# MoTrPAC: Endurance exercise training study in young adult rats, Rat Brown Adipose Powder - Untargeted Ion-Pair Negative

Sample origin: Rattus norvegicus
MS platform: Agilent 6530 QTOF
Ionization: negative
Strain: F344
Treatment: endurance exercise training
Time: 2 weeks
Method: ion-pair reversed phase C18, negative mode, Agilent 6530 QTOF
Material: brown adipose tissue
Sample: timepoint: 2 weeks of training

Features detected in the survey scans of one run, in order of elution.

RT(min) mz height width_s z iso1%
14.27 998.002 2.8e3 33 - -
14.27 1122.003 2.7e3 10 - -
14.27 988.008 2.6e3 16 - -
14.27 516.233 2.5e3 6 - -
14.27 1190.005 2.4e3 13 - -
14.27 992.994 2.4e3 29 - -
14.29 992.258 6.4e3 6 1 42
14.29 484.256 5.2e3 25 - -
14.29 1140.999 4.0e3 27 - -
14.29 1038.988 3.9e3 27 1 83
14.29 1100.997 3.7e3 28 - -
14.29 1066.996 3.5e3 32 - -
14.29 468.265 3.4e3 32 1 33
14.29 1179.001 3.4e3 30 1 93
14.29 1111.006 3.4e3 18 - -
14.29 1064.007 3.3e3 18 - -
14.29 1060.996 3.3e3 27 - -
14.29 1174.013 3.1e3 37 - -
14.29 990.000 3.0e3 30 - -
14.29 1172.022 2.8e3 8 - -
14.29 1064.996 2.7e3 32 - -
14.29 295.215 2.6e3 7 - -
14.29 1012.991 2.5e3 32 - -
14.29 978.988 2.5e3 13 - -
14.29 402.282 2.5e3 35 - -
14.29 970.014 2.3e3 18 - -
14.29 962.990 2.3e3 31 - -
14.30 434.268 6.3e3 6 1 22
14.30 572.288 6.3e3 27 - -
14.30 1054.007 3.7e3 27 - -
14.30 1196.014 3.7e3 33 - -
14.30 1191.003 3.6e3 29 - -
14.30 1131.004 3.5e3 26 - -
14.30 1128.010 3.4e3 33 - -
14.30 1056.995 3.4e3 31 - -
14.30 1161.005 3.3e3 25 1 98
14.30 1197.001 3.3e3 29 - -
14.30 1009.998 3.3e3 16 1 85
14.30 1152.014 3.3e3 27 - -
14.30 1105.000 3.2e3 32 - -
14.30 1144.010 3.1e3 33 - -
14.30 1044.003 3.0e3 22 - -
14.30 1016.004 2.9e3 35 - -
14.30 954.003 2.7e3 21 - -
14.30 1008.991 2.7e3 31 - -
14.30 1000.013 2.6e3 9 - -
14.30 994.989 2.6e3 23 - -
14.30 972.990 2.5e3 26 - -
14.30 958.997 2.4e3 20 - -
14.30 954.994 2.2e3 24 - -
14.32 456.289 4.0e3 6 - -
14.32 1100.010 3.6e3 41 - -
14.32 1113.000 3.5e3 28 - -
14.32 1124.998 3.5e3 27 - -
14.32 1169.002 3.4e3 31 1 95
14.32 1120.004 3.3e3 33 - -
14.32 1138.008 3.3e3 33 - -
14.32 1096.995 3.3e3 27 - -
14.32 1052.008 3.3e3 28 - -
14.32 1099.003 3.2e3 22 - -
14.32 1086.007 3.1e3 33 - -
14.32 1022.995 3.1e3 24 - -
14.32 1028.995 3.0e3 30 - -
14.32 1052.996 2.9e3 34 - -
14.32 498.276 2.8e3 23 - -
14.32 1020.994 2.8e3 29 - -
14.32 143.986 2.5e3 37 - -
14.34 527.294 7.0e3 4 1 30
14.34 266.201 5.6e3 5 - -
14.34 972.233 4.8e3 9 1 46
14.34 1108.991 3.9e3 26 - -
14.34 1072.008 3.7e3 37 - -
14.34 1106.009 3.7e3 30 - -
14.34 1184.015 3.4e3 31 - -
14.34 1164.014 3.4e3 36 - -
14.34 1140.010 3.4e3 35 - -
14.34 1003.995 3.2e3 30 - -
14.34 329.194 3.2e3 4 - -
14.34 1056.005 3.2e3 23 - -
14.34 1122.013 3.1e3 17 - -
14.34 1070.994 3.0e3 32 - -
14.34 1142.017 2.9e3 22 - -
14.34 995.990 2.7e3 11 1 88
14.34 966.009 2.5e3 12 - -
14.34 946.992 2.4e3 18 - -
14.35 1037.983 6.5e3 18 - -
14.35 1080.007 3.5e3 33 - -
14.35 1066.003 3.4e3 21 - -
14.35 1190.023 3.3e3 24 - -
14.35 1082.006 3.2e3 35 - -
14.35 1146.008 3.2e3 30 - -
14.35 1026.000 3.2e3 32 - -
14.35 1060.004 3.1e3 36 - -
14.35 1166.017 3.1e3 15 - -
14.35 960.001 2.9e3 28 - -
14.35 1018.989 2.9e3 25 - -
14.35 1062.994 2.9e3 19 - -
14.35 1058.999 2.9e3 21 - -
14.35 986.004 2.8e3 28 - -
14.35 947.996 2.6e3 29 - -
14.35 988.989 2.5e3 22 - -
14.35 958.002 2.5e3 24 - -
14.35 963.995 2.4e3 35 - -
14.35 978.972 2.2e3 9 - -
14.35 390.297 2.2e3 35 - -
14.37 744.923 3.9e3 4 - -
14.37 1150.997 3.6e3 26 - -
14.37 1152.999 3.6e3 30 1 106
14.37 1132.014 3.6e3 25 - -
14.37 1176.009 3.3e3 32 1 104
14.37 1116.007 3.3e3 35 - -
14.37 560.259 3.2e3 9 - -
14.37 1156.010 3.2e3 33 - -
14.37 1150.013 3.2e3 34 - -
14.37 1007.998 3.1e3 32 - -
14.37 1074.008 3.1e3 35 - -
14.37 1160.022 3.1e3 7 - -
14.37 977.997 3.0e3 14 - -
14.37 1048.004 3.0e3 32 - -
14.37 1046.003 3.0e3 35 - -
14.37 1074.995 3.0e3 25 - -
14.37 1036.005 2.9e3 36 - -
14.37 1048.991 2.5e3 7 - -
14.37 1000.991 2.5e3 35 - -
14.37 942.000 2.2e3 28 - -
14.39 435.085 6.2e3 5 - -
14.39 605.033 5.9e3 5 - -
14.39 520.060 4.7e3 4 - -
14.39 690.006 4.6e3 4 - -
14.39 774.982 4.0e3 4 - -
14.39 538.277 3.9e3 6 - -
14.39 1108.007 3.6e3 36 1 98
14.39 1042.004 3.4e3 36 - -
14.39 1134.008 3.4e3 32 - -
14.39 1142.006 3.4e3 33 - -
14.39 1070.002 3.3e3 35 - -
14.39 1104.006 3.3e3 35 - -
14.39 573.292 3.1e3 24 - -
14.39 1032.001 3.0e3 35 1 85
14.39 1194.015 3.0e3 26 - -
14.39 1028.001 2.9e3 30 - -
14.39 1006.994 2.6e3 34 - -
14.39 971.998 2.5e3 14 - -
14.39 1018.001 2.5e3 17 - -
14.40 983.970 5.6e3 31 - -
14.40 544.256 4.5e3 21 1 41
14.40 1092.007 3.4e3 31 - -
14.40 1088.004 3.3e3 22 - -
14.40 1172.008 3.3e3 32 - -
14.40 1022.002 3.2e3 33 - -
14.40 1114.010 3.0e3 35 - -
14.40 1029.998 3.0e3 32 - -
14.40 1002.000 2.9e3 36 - -
14.40 1158.013 2.9e3 25 - -
14.40 973.996 2.7e3 29 - -
14.40 1009.994 2.7e3 18 - -
14.42 567.295 5.6e3 5 1 35
14.42 440.142 5.3e3 6 - -
14.42 1136.010 3.6e3 36 - -
14.42 1084.007 3.3e3 35 - -
14.42 1192.014 3.1e3 31 - -
14.42 965.994 3.0e3 16 - -
14.42 1148.010 3.0e3 32 - -
14.42 1018.274 2.7e3 8 1 59
14.42 955.995 2.4e3 29 - -
14.44 566.291 6.6e3 3 - -
14.44 494.313 3.7e3 26 - -
14.44 1160.008 3.3e3 16 - -
14.44 1130.013 3.3e3 37 - -
14.44 1020.002 3.2e3 35 - -
14.44 1034.002 3.1e3 26 - -
14.44 1112.011 3.1e3 35 - -
14.44 1102.006 3.1e3 36 - -
14.44 1012.000 3.1e3 30 - -
14.44 1198.013 3.0e3 35 - -
14.44 1188.015 2.9e3 37 - -
14.44 141.012 2.5e3 37 - -
14.44 969.998 2.4e3 31 - -
14.44 919.993 2.2e3 30 - -
14.45 979.980 9.7e3 35 - -
14.45 948.237 8.5e3 7 1 42
14.45 1061.913 5.8e3 12 - -
14.45 520.268 5.7e3 5 - -
14.45 309.143 5.5e3 12 1 29
14.45 379.142 4.0e3 9 - -
14.45 1062.006 3.3e3 20 - -
14.45 1076.005 3.2e3 24 - -
14.45 1118.009 3.2e3 33 - -
14.45 1024.000 3.2e3 37 - -
14.45 1055.998 3.1e3 17 - -
14.45 1096.007 3.0e3 35 - -
14.45 994.002 3.0e3 25 - -
14.45 981.990 2.9e3 33 - -
14.45 975.996 2.8e3 32 - -
14.45 648.312 2.6e3 5 - -
14.45 931.991 2.5e3 28 - -
14.45 596.296 2.2e3 4 - -
14.45 913.992 2.2e3 19 - -
14.47 891.964 1.0e4 9 - -
14.47 503.362 1.0e4 4 1 21
